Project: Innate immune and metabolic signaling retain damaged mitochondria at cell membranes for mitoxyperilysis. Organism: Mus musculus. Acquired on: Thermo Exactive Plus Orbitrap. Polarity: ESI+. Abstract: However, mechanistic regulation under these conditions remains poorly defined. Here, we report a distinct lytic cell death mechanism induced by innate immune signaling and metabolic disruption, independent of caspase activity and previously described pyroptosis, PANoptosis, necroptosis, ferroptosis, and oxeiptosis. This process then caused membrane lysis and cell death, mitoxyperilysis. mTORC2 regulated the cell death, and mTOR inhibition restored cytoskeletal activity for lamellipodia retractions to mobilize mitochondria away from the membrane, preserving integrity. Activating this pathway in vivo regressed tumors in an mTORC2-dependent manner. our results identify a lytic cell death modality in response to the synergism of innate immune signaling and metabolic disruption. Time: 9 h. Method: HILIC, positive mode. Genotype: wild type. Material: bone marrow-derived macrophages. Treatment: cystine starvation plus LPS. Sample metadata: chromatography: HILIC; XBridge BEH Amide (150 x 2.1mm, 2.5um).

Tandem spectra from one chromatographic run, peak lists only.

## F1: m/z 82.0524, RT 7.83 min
[54.034,22.7],[55.038,54.2],[67.029,8.6],[82.052,100.0]

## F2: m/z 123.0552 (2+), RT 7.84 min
[78.034,0.6],[80.049,8.8],[82.053,16.9],[96.044,2.4],[106.029,0.9],[123.055,100.0]

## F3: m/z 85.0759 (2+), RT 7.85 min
[85.040,100.0],[85.076,5.2]

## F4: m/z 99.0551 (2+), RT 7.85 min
[56.050,6.1],[57.045,21.1],[57.058,4.0],[58.029,21.5],[58.053,8.4],[72.044,24.2],[81.070,4.9],[82.048,13.0],[82.065,6.0],[99.055,100.0]

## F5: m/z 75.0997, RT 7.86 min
[57.045,0.9],[58.029,3.4],[75.100,100.0]

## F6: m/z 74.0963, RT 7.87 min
[74.060,1.1],[74.096,100.0]

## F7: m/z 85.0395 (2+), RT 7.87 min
[68.050,0.6],[85.040,100.0]

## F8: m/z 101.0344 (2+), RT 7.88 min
[53.003,1.6],[55.055,9.1],[56.050,3.2],[57.070,30.6],[58.029,3.9],[59.061,100.0],[60.045,8.5],[83.060,1.0],[84.068,2.7],[101.035,10.7]

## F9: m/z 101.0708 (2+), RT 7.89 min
[53.003,1.6],[55.055,10.4],[56.050,3.5],[57.070,34.4],[58.029,4.6],[59.061,100.0],[60.045,10.7],[84.068,2.6],[101.071,13.7]

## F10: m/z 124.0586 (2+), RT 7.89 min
[81.053,7.7],[82.053,5.7],[83.056,12.5],[83.060,27.6],[124.059,100.0]

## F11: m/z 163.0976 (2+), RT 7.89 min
[54.034,52.8],[55.055,33.9],[57.070,90.6],[81.045,31.7],[89.060,100.0],[101.096,15.4],[107.070,7.5],[110.071,5.9],[122.071,35.5],[163.098,20.8]

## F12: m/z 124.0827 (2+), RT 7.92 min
[80.049,16.5],[81.053,35.4],[82.052,21.1],[83.056,41.2],[83.060,100.0],[97.076,12.0]

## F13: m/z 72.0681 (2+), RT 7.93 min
[54.034,12.4],[55.018,2.4],[55.042,40.6],[55.055,27.9],[56.050,2.7],[57.058,9.5],[68.500,2.0],[72.068,100.0],[74.164,2.1],[85.220,2.1]

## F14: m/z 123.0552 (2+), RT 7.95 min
[78.034,0.8],[80.049,8.6],[82.053,15.5],[96.044,2.1],[106.029,0.7],[123.055,100.0]

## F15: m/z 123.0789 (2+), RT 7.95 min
[78.034,2.2],[80.049,31.7],[82.053,100.0],[96.044,7.5],[106.029,3.8],[123.079,5.2]

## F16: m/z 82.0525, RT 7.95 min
[54.034,37.0],[55.037,66.1],[57.996,6.2],[67.029,15.4],[82.053,100.0]

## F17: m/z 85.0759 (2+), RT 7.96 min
[58.065,10.4],[68.050,15.0],[85.076,100.0]

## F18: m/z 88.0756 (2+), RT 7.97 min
[53.039,2.5],[60.045,2.2],[60.056,1.4],[60.081,2.6],[70.065,50.7],[71.049,4.9],[72.998,1.8],[88.076,100.0]

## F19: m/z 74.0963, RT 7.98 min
[74.060,0.7],[74.096,100.0]

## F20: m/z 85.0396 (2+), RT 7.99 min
[58.065,0.5],[68.050,1.4],[85.040,100.0]

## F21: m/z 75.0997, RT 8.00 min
[57.045,0.9],[58.029,1.8],[75.100,100.0]

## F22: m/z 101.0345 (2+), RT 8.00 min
[53.003,2.7],[55.055,13.3],[56.050,3.9],[57.070,46.9],[58.029,3.9],[59.061,100.0],[60.045,9.2],[84.068,2.7],[101.035,11.1]

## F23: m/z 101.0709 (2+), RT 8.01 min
[53.003,2.7],[55.055,11.9],[56.050,2.6],[57.070,45.0],[58.029,3.6],[59.061,100.0],[60.045,8.8],[83.060,1.1],[84.068,2.7],[101.071,13.2]

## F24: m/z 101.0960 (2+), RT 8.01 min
[53.003,2.4],[55.055,10.9],[56.050,3.7],[57.070,41.6],[58.029,3.8],[59.061,100.0],[60.045,8.4],[84.068,2.9]

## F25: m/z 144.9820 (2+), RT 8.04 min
[58.065,3.9],[62.929,15.6],[80.939,2.0],[86.060,5.3],[89.060,2.2],[100.112,7.3],[103.955,4.2],[121.966,100.0],[128.082,1.7],[144.982,2.1]

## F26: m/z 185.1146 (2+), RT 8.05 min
[58.065,24.6],[69.070,4.8],[72.081,48.9],[86.096,29.6],[114.092,3.9],[114.128,11.3],[129.018,5.8],[140.107,16.6],[167.106,5.6],[185.115,100.0]

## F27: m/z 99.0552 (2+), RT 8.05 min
[56.050,12.1],[57.045,24.8],[58.029,17.3],[58.065,3.3],[71.049,3.0],[71.060,7.4],[72.044,18.4],[82.048,11.0],[82.065,14.9],[99.055,100.0]

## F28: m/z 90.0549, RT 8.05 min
[55.054,9.4],[72.081,81.1],[90.055,100.0]

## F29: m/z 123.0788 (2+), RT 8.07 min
[78.034,6.9],[80.049,100.0],[82.053,20.7],[96.044,24.5],[106.029,8.1]

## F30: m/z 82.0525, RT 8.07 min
[55.037,44.4],[67.029,20.2],[82.053,100.0]
